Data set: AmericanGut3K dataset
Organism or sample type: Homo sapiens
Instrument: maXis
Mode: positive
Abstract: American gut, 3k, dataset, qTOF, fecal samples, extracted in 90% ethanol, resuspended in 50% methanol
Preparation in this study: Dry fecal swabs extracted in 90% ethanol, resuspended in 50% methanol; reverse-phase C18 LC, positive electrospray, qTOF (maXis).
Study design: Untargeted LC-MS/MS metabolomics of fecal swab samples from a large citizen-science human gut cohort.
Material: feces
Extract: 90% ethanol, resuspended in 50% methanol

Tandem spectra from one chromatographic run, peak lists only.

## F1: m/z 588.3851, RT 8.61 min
[peak 199.1709 4, peak 227.2010 53, peak 228.2048 7, peak 255.2332 3, peak 309.2829 2, peak 558.0151 2, peak 585.4012 3, peak 585.9101 19, peak 586.0488 2, peak 586.3338 2, peak 586.4101 12, peak 588.3865 100]

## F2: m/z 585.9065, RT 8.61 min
[peak 89.0590 5, peak 95.0878 5, peak 109.1007 4, peak 183.1752 5, peak 199.1698 10, peak 227.2009 100, peak 228.2046 18, peak 255.2326 3, peak 283.2631 5, peak 301.2030 6, peak 309.2792 6, peak 323.2077 5, peak 526.2892 3, peak 558.0275 4, peak 583.3951 5, peak 584.4006 4, peak 585.9088 35]

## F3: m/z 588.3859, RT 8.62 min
[peak 117.0908 3, peak 183.1756 2, peak 199.1316 2, peak 199.1679 4, peak 227.2010 41, peak 228.2023 5, peak 255.2334 3, peak 558.0150 1, peak 585.4025 2, peak 585.9092 16, peak 586.0482 4, peak 586.4103 16, peak 588.3870 100]

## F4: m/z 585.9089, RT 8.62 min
[peak 199.1723 5, peak 227.2010 100, peak 228.2054 13, peak 229.2062 3, peak 558.0236 3, peak 583.4214 7, peak 583.9294 3, peak 585.9095 41]

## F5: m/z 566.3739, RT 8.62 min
[peak 133.0893 2, peak 173.1601 2, peak 183.1771 2, peak 199.1701 5, peak 227.2005 45, peak 228.2021 12, peak 255.2266 2, peak 282.2788 5, peak 299.3065 2, peak 310.3109 9, peak 311.3019 4, peak 341.2057 3, peak 503.3831 2, peak 563.3383 4, peak 563.3696 3, peak 563.8868 4, peak 564.4053 5, peak 566.3747 100]

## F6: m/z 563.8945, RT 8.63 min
[peak 89.0604 6, peak 117.0943 3, peak 177.1026 4, peak 183.1786 4, peak 199.1700 4, peak 221.1348 3, peak 227.2004 100, peak 228.2021 8, peak 255.2339 4, peak 282.2759 5, peak 299.3139 3, peak 310.3125 11, peak 311.2947 7, peak 515.3154 3, peak 561.3300 12, peak 562.3284 5, peak 562.3633 4, peak 563.9003 16]

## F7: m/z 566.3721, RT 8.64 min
[peak 85.0987 2, peak 87.0455 2, peak 133.0915 2, peak 183.1758 2, peak 227.2000 37, peak 228.2063 4, peak 255.2334 2, peak 282.2791 3, peak 283.2635 1, peak 299.3105 2, peak 310.3062 3, peak 311.2925 3, peak 323.2175 2, peak 549.4321 1, peak 563.3770 2, peak 563.8958 5, peak 564.3961 6, peak 566.3724 100]

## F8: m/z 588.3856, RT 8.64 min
[peak 115.1109 2, peak 117.0901 5, peak 171.1414 2, peak 175.1337 4, peak 183.1745 4, peak 199.1670 6, peak 227.2002 22, peak 228.2003 4, peak 301.2017 2, peak 331.2145 2, peak 558.0161 2, peak 585.3849 2, peak 585.4421 3, peak 585.9084 12, peak 586.0463 4, peak 586.4051 16, peak 586.6482 1, peak 588.3859 100]

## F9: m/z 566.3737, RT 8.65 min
[peak 87.0484 1, peak 133.0844 1, peak 183.1731 2, peak 199.1698 2, peak 227.2004 25, peak 228.2046 3, peak 255.2362 1, peak 282.2801 3, peak 283.2686 2, peak 309.3148 1, peak 310.3120 4, peak 311.2918 1, peak 311.3159 1, peak 312.3038 1, peak 327.3367 1, peak 563.8956 9, peak 564.3939 4, peak 566.3737 100]

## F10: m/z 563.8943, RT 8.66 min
[peak 173.1551 4, peak 183.1715 5, peak 199.1704 11, peak 227.2009 100, peak 228.2044 14, peak 255.2296 5, peak 282.2823 9, peak 283.2705 8, peak 310.3091 9, peak 311.2970 9, peak 327.3400 4, peak 345.2167 3, peak 549.4401 4, peak 560.3986 4, peak 561.3154 12, peak 562.2711 4, peak 562.3296 6, peak 563.8954 33]

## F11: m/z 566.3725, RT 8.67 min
[peak 183.1712 1, peak 199.1672 3, peak 227.2009 29, peak 228.2039 3, peak 255.2307 2, peak 281.2901 3, peak 282.2820 5, peak 283.2746 2, peak 299.3034 2, peak 309.3301 2, peak 310.3115 3, peak 311.3174 2, peak 333.1922 1, peak 553.2905 1, peak 563.3577 2, peak 563.8945 7, peak 564.3975 8, peak 566.3743 100]

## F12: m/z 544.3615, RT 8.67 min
[peak 87.0449 2, peak 153.1161 2, peak 177.1106 4, peak 183.1792 1, peak 191.1727 1, peak 225.1823 2, peak 227.1984 31, peak 228.2048 4, peak 298.1960 3, peak 320.0312 2, peak 325.0205 2, peak 419.8015 2, peak 524.8757 2, peak 531.2961 2, peak 541.3840 2, peak 542.3867 2, peak 542.5711 3, peak 544.3598 100]

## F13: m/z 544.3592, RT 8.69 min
[peak 87.0422 2, peak 89.0557 2, peak 95.0896 2, peak 127.1599 2, peak 133.0858 2, peak 173.1317 2, peak 193.1147 2, peak 227.2030 16, peak 228.2008 4, peak 453.1996 2, peak 478.8037 2, peak 519.1300 2, peak 541.4025 7, peak 541.5383 2, peak 542.2924 2, peak 542.3636 2, peak 542.5759 5, peak 544.3593 100]

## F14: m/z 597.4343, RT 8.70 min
[peak 594.4871 1, peak 597.4341 100]

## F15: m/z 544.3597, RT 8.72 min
[peak 117.0904 5, peak 161.0792 3, peak 169.9797 4, peak 209.1709 3, peak 215.1656 3, peak 223.1787 3, peak 227.2018 16, peak 423.2514 3, peak 456.2961 3, peak 541.3238 4, peak 541.3682 6, peak 541.4148 10, peak 541.8806 4, peak 542.3240 4, peak 542.3781 7, peak 542.4161 6, peak 542.5604 9, peak 544.3646 100]

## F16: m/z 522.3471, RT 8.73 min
[peak 88.0470 4, peak 171.1220 4, peak 177.1102 6, peak 183.1721 4, peak 199.1700 5, peak 205.1398 4, peak 227.2004 26, peak 228.2018 6, peak 262.1489 4, peak 283.2583 5, peak 461.3598 10, peak 482.2796 6, peak 506.9532 4, peak 507.2470 4, peak 520.3358 4, peak 520.3690 6, peak 520.4139 4, peak 522.3478 100]

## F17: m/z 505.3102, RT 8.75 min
[peak 89.0593 5, peak 95.0867 5, peak 133.0840 6, peak 177.1107 5, peak 178.9996 9, peak 204.9922 6, peak 205.0211 8, peak 227.2018 38, peak 228.2040 10, peak 249.0418 5, peak 275.0616 8, peak 293.0668 10, peak 295.1498 7, peak 311.2956 9, peak 381.1231 5, peak 407.1310 5, peak 503.2798 33, peak 505.3123 100]

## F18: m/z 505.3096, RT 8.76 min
[peak 160.9910 5, peak 161.0643 5, peak 179.0007 4, peak 205.0182 12, peak 227.2020 38, peak 248.0379 4, peak 249.0355 7, peak 291.0706 5, peak 311.2962 5, peak 337.0966 5, peak 381.1289 6, peak 425.1400 5, peak 469.1718 4, peak 484.7536 4, peak 487.2775 4, peak 503.2870 31, peak 503.3711 5, peak 505.3109 100]

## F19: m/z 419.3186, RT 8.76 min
[peak 83.0838 19, peak 127.1452 46, peak 149.0250 100, peak 166.0929 38, peak 183.1231 23, peak 206.1352 19, peak 239.1620 24, peak 292.0360 18, peak 293.1590 23, peak 311.2868 34, peak 323.2695 23, peak 330.9431 18, peak 371.3078 22, peak 401.3252 30, peak 402.2139 19, peak 417.1446 27, peak 417.2254 26, peak 417.2576 30]

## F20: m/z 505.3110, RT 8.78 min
[peak 81.0673 7, peak 183.1756 8, peak 227.2021 31, peak 228.2052 19, peak 231.0332 8, peak 249.0401 9, peak 255.2262 10, peak 275.0570 8, peak 276.0592 7, peak 277.0705 9, peak 312.2828 6, peak 319.0762 6, peak 363.1130 8, peak 488.2869 7, peak 502.3414 8, peak 503.2782 34, peak 503.3440 11, peak 505.3121 100]

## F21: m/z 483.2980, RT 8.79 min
[peak 133.0840 5, peak 178.9992 11, peak 205.0152 10, peak 223.0295 7, peak 227.2006 77, peak 228.2039 12, peak 231.0307 5, peak 249.0395 10, peak 273.1352 7, peak 275.0545 5, peak 293.0687 22, peak 319.0869 5, peak 337.0974 5, peak 426.3802 6, peak 465.2322 28, peak 466.2324 10, peak 481.2640 22, peak 483.2981 100]

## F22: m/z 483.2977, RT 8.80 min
[peak 95.0830 7, peak 160.0447 7, peak 201.9649 5, peak 204.0720 7, peak 205.0148 12, peak 227.2012 48, peak 231.0370 6, peak 249.0435 12, peak 255.2333 5, peak 282.2789 4, peak 293.0676 7, peak 319.0855 16, peak 382.1252 5, peak 455.1312 5, peak 465.2235 14, peak 481.2613 22, peak 481.3395 6, peak 483.2964 100]

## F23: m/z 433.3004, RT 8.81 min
[peak 98.9828 6, peak 164.9865 7, peak 179.0038 13, peak 180.9806 8, peak 194.9956 14, peak 197.0109 43, peak 198.0124 6, peak 198.9929 13, peak 213.0058 47, peak 214.0065 10, peak 214.9874 17, peak 216.9971 8, peak 229.0040 30, peak 231.0008 11, peak 247.0117 13, peak 281.1044 9, peak 283.0875 13, peak 433.2995 100]

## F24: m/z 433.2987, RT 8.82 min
[peak 179.0012 9, peak 182.9996 7, peak 194.9953 17, peak 195.9975 7, peak 197.0112 15, peak 198.9897 7, peak 213.0071 31, peak 214.0081 6, peak 214.9861 22, peak 217.0006 8, peak 228.9995 22, peak 230.0016 7, peak 231.0143 7, peak 232.9987 6, peak 247.0125 11, peak 267.0881 7, peak 281.1022 13, peak 433.2986 100]

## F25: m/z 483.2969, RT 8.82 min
[peak 226.7479 4, peak 227.2009 33, peak 228.2068 4, peak 235.0433 4, peak 249.0434 14, peak 255.2328 6, peak 283.2660 4, peak 293.0698 6, peak 337.0033 4, peak 337.0979 4, peak 338.1014 11, peak 395.2533 5, peak 425.1479 5, peak 465.2273 13, peak 481.2292 8, peak 481.2616 6, peak 481.2922 4, peak 483.2994 100]

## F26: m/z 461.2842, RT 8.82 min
[peak 81.0721 6, peak 133.0838 7, peak 160.0466 13, peak 169.1026 7, peak 221.0280 8, peak 227.2005 40, peak 249.0421 13, peak 250.0462 7, peak 270.2371 6, peak 288.1256 7, peak 311.2931 7, peak 317.1615 7, peak 343.7242 6, peak 351.7044 6, peak 363.1016 9, peak 409.1528 7, peak 425.1516 7, peak 461.2858 100]

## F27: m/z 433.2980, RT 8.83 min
[peak 179.0026 5, peak 180.9825 5, peak 194.9964 15, peak 197.0124 19, peak 198.9920 11, peak 210.9898 5, peak 213.0075 21, peak 214.0105 5, peak 214.9854 12, peak 216.9999 6, peak 229.0001 23, peak 230.0025 5, peak 230.9954 4, peak 232.9981 7, peak 247.0114 11, peak 267.0881 8, peak 281.1069 10, peak 433.2987 100]

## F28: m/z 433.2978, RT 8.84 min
[peak 180.9786 7, peak 182.9983 5, peak 194.9963 7, peak 196.9762 6, peak 197.0099 16, peak 198.9913 7, peak 210.9925 5, peak 213.0068 22, peak 214.0078 4, peak 214.9859 12, peak 217.0021 5, peak 229.0005 20, peak 231.0145 7, peak 232.9944 6, peak 247.0128 14, peak 267.0882 9, peak 281.1052 8, peak 433.2987 100]

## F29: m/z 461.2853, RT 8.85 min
[peak 178.9980 18, peak 183.1764 7, peak 199.1738 8, peak 204.0170 7, peak 205.0170 10, peak 207.0115 7, peak 227.2000 68, peak 248.0353 4, peak 249.0420 17, peak 250.0359 5, peak 251.0447 7, peak 275.0541 7, peak 293.0747 14, peak 400.2467 5, peak 425.1447 8, peak 433.2565 6, peak 459.2602 5, peak 461.2863 100]

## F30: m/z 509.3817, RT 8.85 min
[peak 120.0791 2, peak 156.9854 2, peak 180.0227 2, peak 204.1639 2, peak 227.1974 3, peak 239.1820 2, peak 249.0410 2, peak 283.2563 4, peak 322.9778 2, peak 389.3826 2, peak 461.2871 3, peak 461.7424 2, peak 465.3940 2, peak 476.3066 3, peak 494.2610 3, peak 507.2165 3, peak 507.3280 8, peak 509.3802 100]

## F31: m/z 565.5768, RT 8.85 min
[peak 89.0622 13, peak 117.0892 11, peak 185.0732 8, peak 227.2027 11, peak 281.2931 12, peak 282.2788 100, peak 283.2834 10, peak 299.3025 32, peak 309.3233 7, peak 310.3094 75, peak 311.3021 23, peak 312.3055 8, peak 327.3358 17, peak 407.3878 9, peak 534.3510 8, peak 562.3241 24, peak 563.3004 8, peak 563.3740 28]

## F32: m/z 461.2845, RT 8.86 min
[peak 89.0591 7, peak 147.0411 3, peak 160.9904 4, peak 177.1117 3, peak 223.0315 3, peak 227.2010 41, peak 228.2019 4, peak 249.0409 7, peak 251.0411 3, peak 251.1345 3, peak 273.1456 4, peak 318.1871 3, peak 381.1216 3, peak 381.1520 3, peak 395.2487 7, peak 417.2528 3, peak 459.2723 3, peak 461.2829 100]

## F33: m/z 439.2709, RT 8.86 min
[peak 174.0279 8, peak 205.0175 8, peak 227.1985 43, peak 249.0453 14, peak 251.0422 9, peak 253.0375 10, peak 255.0334 7, peak 255.2274 8, peak 293.0661 12, peak 319.0800 8, peak 339.0942 9, peak 351.2390 8, peak 351.7087 9, peak 382.1259 9, peak 421.2053 44, peak 437.1741 8, peak 437.2321 24, peak 439.2724 100]

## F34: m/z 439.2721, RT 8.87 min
[peak 123.1178 7, peak 182.0523 4, peak 205.0144 5, peak 227.2016 35, peak 228.2043 4, peak 252.1295 3, peak 273.1406 7, peak 293.0701 3, peak 295.1614 5, peak 348.1880 4, peak 373.2330 3, peak 375.2372 5, peak 381.0941 3, peak 395.2400 4, peak 421.2021 8, peak 425.1451 4, peak 437.2316 17, peak 439.2729 100]

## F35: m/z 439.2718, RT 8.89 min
[peak 87.0433 4, peak 95.0835 4, peak 183.1754 5, peak 227.2004 35, peak 228.2045 9, peak 251.1317 5, peak 293.0754 4, peak 295.1507 5, peak 373.2354 4, peak 381.1286 4, peak 383.1241 4, peak 395.2470 4, peak 396.2456 5, peak 421.2010 10, peak 425.1412 4, peak 437.1989 4, peak 437.2314 14, peak 439.2713 100]

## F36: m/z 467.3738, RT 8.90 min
[peak 97.0657 11, peak 109.1002 11, peak 158.0424 9, peak 177.1102 13, peak 227.1303 9, peak 244.9126 10, peak 259.1708 13, peak 265.0085 11, peak 349.1891 9, peak 349.3607 11, peak 352.2573 13, peak 367.0879 11, peak 447.2628 12, peak 464.2917 11, peak 464.9871 10, peak 465.2305 100, peak 465.3469 13, peak 467.3748 44]

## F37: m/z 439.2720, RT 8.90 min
[peak 205.0134 6, peak 207.0197 5, peak 223.0268 7, peak 227.2014 46, peak 249.0429 6, peak 273.1405 7, peak 275.0521 5, peak 293.0682 9, peak 296.1732 4, peak 337.0961 6, peak 383.2471 5, peak 421.2016 7, peak 422.2039 6, peak 425.1352 8, peak 426.1526 5, peak 437.1877 8, peak 437.2394 16, peak 439.2740 100]

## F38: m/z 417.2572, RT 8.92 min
[peak 119.0922 11, peak 123.1061 6, peak 133.0849 8, peak 137.1338 6, peak 183.0670 6, peak 205.0165 15, peak 227.1997 60, peak 228.2038 7, peak 249.0414 17, peak 273.1389 10, peak 295.1509 5, peak 340.7047 5, peak 351.1700 5, peak 373.7438 6, peak 381.1154 8, peak 399.2181 7, peak 415.2307 14, peak 417.2581 100]

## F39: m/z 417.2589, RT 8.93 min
[peak 85.1024 7, peak 183.1727 7, peak 227.1997 35, peak 228.1965 8, peak 230.1060 4, peak 231.0278 4, peak 249.0398 9, peak 251.1277 6, peak 273.1394 8, peak 275.0576 6, peak 294.0807 5, peak 316.1746 4, peak 317.1682 5, peak 371.2261 7, peak 373.2257 4, peak 399.2191 5, peak 415.2343 7, peak 417.2582 100]

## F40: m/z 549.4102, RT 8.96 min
[peak 82.0262 18, peak 83.0874 23, peak 117.0934 26, peak 121.0677 23, peak 133.0851 19, peak 146.1113 19, peak 153.8731 20, peak 185.1251 19, peak 228.2059 18, peak 247.0558 18, peak 255.2327 21, peak 297.2784 19, peak 387.2819 17, peak 397.1118 26, peak 489.3810 24, peak 547.3326 30, peak 547.8483 20, peak 549.4138 100]

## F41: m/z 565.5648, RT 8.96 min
[peak 99.0796 3, peak 117.0922 5, peak 175.1358 3, peak 186.1256 3, peak 233.1777 4, peak 281.2918 19, peak 282.2800 48, peak 283.2828 10, peak 284.2878 3, peak 299.3038 15, peak 309.3263 10, peak 310.3112 51, peak 311.3129 12, peak 312.3180 3, peak 327.3384 6, peak 562.3285 3, peak 563.3687 6, peak 565.5698 100]

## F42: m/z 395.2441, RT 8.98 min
[peak 97.0671 6, peak 179.0043 8, peak 183.1698 8, peak 227.2005 40, peak 228.2086 11, peak 251.1302 6, peak 255.2323 10, peak 275.0563 7, peak 275.1652 5, peak 295.0705 7, peak 304.1634 17, peak 311.2137 5, peak 337.0838 9, peak 365.9665 6, peak 377.1850 15, peak 381.1157 12, peak 393.2085 44, peak 395.2461 100]

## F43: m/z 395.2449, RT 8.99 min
[peak 113.1335 6, peak 134.0939 6, peak 160.0485 7, peak 162.0535 11, peak 183.1758 12, peak 195.1263 6, peak 227.2004 58, peak 228.2019 16, peak 249.0451 10, peak 268.7661 7, peak 293.0617 11, peak 304.1602 6, peak 373.2346 8, peak 377.1751 26, peak 381.1181 14, peak 383.1228 8, peak 393.2101 51, peak 395.2453 100]

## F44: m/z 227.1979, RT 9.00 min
[peak 91.0581 100, peak 114.0958 55, peak 147.0346 78, peak 175.1526 72, peak 179.9570 72, peak 179.9822 60, peak 183.1349 72, peak 202.9727 68, peak 204.9748 65, peak 209.1129 57, peak 224.0401 75]

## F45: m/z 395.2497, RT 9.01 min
[peak 95.0881 8, peak 195.1262 9, peak 205.0281 8, peak 227.2023 50, peak 245.9794 8, peak 261.1263 8, peak 271.1562 9, peak 280.2144 10, peak 335.1084 15, peak 337.1029 11, peak 358.2090 9, peak 377.1772 35, peak 380.3777 8, peak 381.1222 20, peak 383.1210 11, peak 393.2102 59, peak 393.3148 8, peak 395.2446 100]

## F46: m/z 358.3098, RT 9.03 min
[peak 85.0503 8, peak 117.0541 11, peak 117.0919 7, peak 161.0974 6, peak 175.1196 7, peak 183.0630 11, peak 197.1070 6, peak 202.1217 6, peak 225.1543 6, peak 227.2075 6, peak 283.0788 9, peak 298.3021 5, peak 299.1409 8, peak 315.9677 5, peak 336.1078 8, peak 342.2801 9, peak 356.2576 10, peak 358.3086 100]

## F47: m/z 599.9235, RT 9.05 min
[peak 87.0429 8, peak 111.1152 7, peak 199.1691 23, peak 206.1423 9, peak 227.1993 100, peak 228.2032 9, peak 255.2310 86, peak 256.2334 26, peak 285.1386 8, peak 360.2692 10, peak 507.4059 8, peak 596.3641 8, peak 596.4851 8, peak 597.3061 45, peak 597.3563 20, peak 597.4504 24, peak 598.3148 24, peak 599.9246 89]

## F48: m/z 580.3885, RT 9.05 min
[peak 117.0944 5, peak 163.1476 8, peak 176.1355 4, peak 185.1144 6, peak 227.2004 24, peak 228.1951 4, peak 255.2311 22, peak 256.2470 4, peak 273.1808 7, peak 280.2699 5, peak 282.2892 9, peak 299.3090 5, peak 572.3925 4, peak 577.4174 6, peak 577.9230 7, peak 578.4076 6, peak 578.4538 6, peak 580.3892 100]

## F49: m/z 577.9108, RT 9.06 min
[peak 95.0905 21, peak 117.0899 28, peak 161.1225 18, peak 179.1094 21, peak 222.1657 24, peak 227.2025 100, peak 233.1741 60, peak 254.9999 21, peak 255.2414 58, peak 256.2361 31, peak 271.2155 22, peak 283.2669 30, peak 302.7086 25, peak 459.2503 20, peak 569.3824 23, peak 575.3771 36, peak 575.4351 26, peak 577.9025 35]

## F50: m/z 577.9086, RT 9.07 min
[peak 117.0902 69, peak 186.1260 32, peak 215.1479 30, peak 227.2022 100, peak 255.1598 20, peak 255.2328 80, peak 256.1752 18, peak 262.1949 36, peak 295.2716 20, peak 324.2987 19, peak 487.3301 32, peak 532.2462 19, peak 569.8839 18, peak 575.3756 65, peak 575.4128 70, peak 576.3159 23, peak 576.3853 38, peak 577.9076 44]

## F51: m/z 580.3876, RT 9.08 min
[peak 117.0914 3, peak 118.0939 2, peak 200.1124 2, peak 227.2001 19, peak 255.2327 10, peak 256.2338 5, peak 283.2636 3, peak 287.1048 2, peak 310.3170 2, peak 312.3129 2, peak 400.2714 2, peak 510.2968 2, peak 560.8386 2, peak 563.5409 2, peak 577.3522 2, peak 577.4004 3, peak 578.4218 5, peak 580.3900 100]

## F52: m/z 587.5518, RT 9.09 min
[peak 81.0304 6, peak 81.0669 6, peak 199.1253 4, peak 215.1546 3, peak 227.2027 10, peak 233.1805 5, peak 255.2328 9, peak 299.2121 4, peak 381.1064 5, peak 525.8651 4, peak 558.0168 11, peak 568.3649 4, peak 584.3173 4, peak 585.3907 14, peak 585.4368 8, peak 585.8629 5, peak 586.0499 6, peak 587.5523 100]

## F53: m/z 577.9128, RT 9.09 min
[peak 87.0419 15, peak 117.0925 24, peak 175.1303 13, peak 186.1228 15, peak 199.1685 14, peak 227.2002 82, peak 228.2043 19, peak 233.1778 16, peak 244.1742 13, peak 255.2335 100, peak 256.2350 13, peak 313.3060 11, peak 327.2103 12, peak 331.2056 16, peak 345.2280 15, peak 575.2641 20, peak 575.3792 50, peak 576.3730 12]

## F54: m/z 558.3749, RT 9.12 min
[peak 87.0447 14, peak 95.0843 4, peak 155.9231 5, peak 177.8282 4, peak 227.2075 9, peak 255.2316 8, peak 311.2264 4, peak 319.1364 4, peak 341.2104 4, peak 515.3129 5, peak 550.8252 4, peak 555.2892 7, peak 555.9003 4, peak 556.2794 5, peak 556.3639 7, peak 556.3958 6, peak 556.5822 10, peak 558.3776 100]

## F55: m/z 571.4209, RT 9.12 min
[peak 113.0622 16, peak 175.1347 18, peak 204.1736 21, peak 215.1277 16, peak 227.1982 55, peak 233.1734 31, peak 275.0877 16, peak 283.2821 48, peak 311.3055 22, peak 312.3247 33, peak 328.3417 15, peak 510.2516 15, peak 523.4025 16, peak 553.2751 66, peak 568.3017 17, peak 568.5613 62, peak 569.3115 100, peak 569.4165 62]

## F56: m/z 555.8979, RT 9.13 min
[peak 89.0604 11, peak 227.1980 18, peak 255.2337 25, peak 256.2329 10, peak 433.4069 9, peak 497.2354 9, peak 509.4036 8, peak 551.7147 9, peak 552.2932 10, peak 552.5445 8, peak 553.1669 9, peak 553.2853 100, peak 553.3575 19, peak 553.4130 24, peak 553.8693 10, peak 554.2885 35, peak 554.3785 15, peak 555.8904 10]

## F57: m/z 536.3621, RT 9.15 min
[peak 87.0459 16, peak 160.9591 6, peak 177.1145 11, peak 199.1653 6, peak 222.1527 6, peak 223.0726 8, peak 227.2035 10, peak 255.2331 12, peak 282.2807 39, peak 284.2904 8, peak 299.3052 8, peak 450.0087 8, peak 473.2835 8, peak 473.3702 6, peak 533.3712 16, peak 534.3044 6, peak 534.3856 8, peak 536.3600 100]

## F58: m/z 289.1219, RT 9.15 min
[peak 103.9205 9, peak 120.0920 14, peak 126.1011 12, peak 142.9775 6, peak 157.0502 6, peak 165.1342 11, peak 166.1017 9, peak 169.0806 12, peak 171.0158 9, peak 219.2119 6, peak 243.1243 6, peak 255.1624 8, peak 272.1174 6, peak 273.1942 7, peak 286.8632 9, peak 287.1143 10, peak 289.1253 100]

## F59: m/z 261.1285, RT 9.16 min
[peak 112.1137 8, peak 124.1198 4, peak 137.0580 4, peak 168.0625 4, peak 186.0900 7, peak 216.8617 7, peak 242.1756 5, peak 244.1418 4, peak 245.0960 12, peak 261.1316 100]

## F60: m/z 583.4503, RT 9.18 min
[peak 117.0927 5, peak 136.0818 3, peak 308.8124 3, peak 311.1908 4, peak 311.2934 3, peak 558.0204 4, peak 559.0460 3, peak 580.3752 7, peak 580.4373 4, peak 580.5280 5, peak 580.8980 4, peak 581.2892 10, peak 581.4382 100, peak 581.5410 4, peak 583.4534 61]
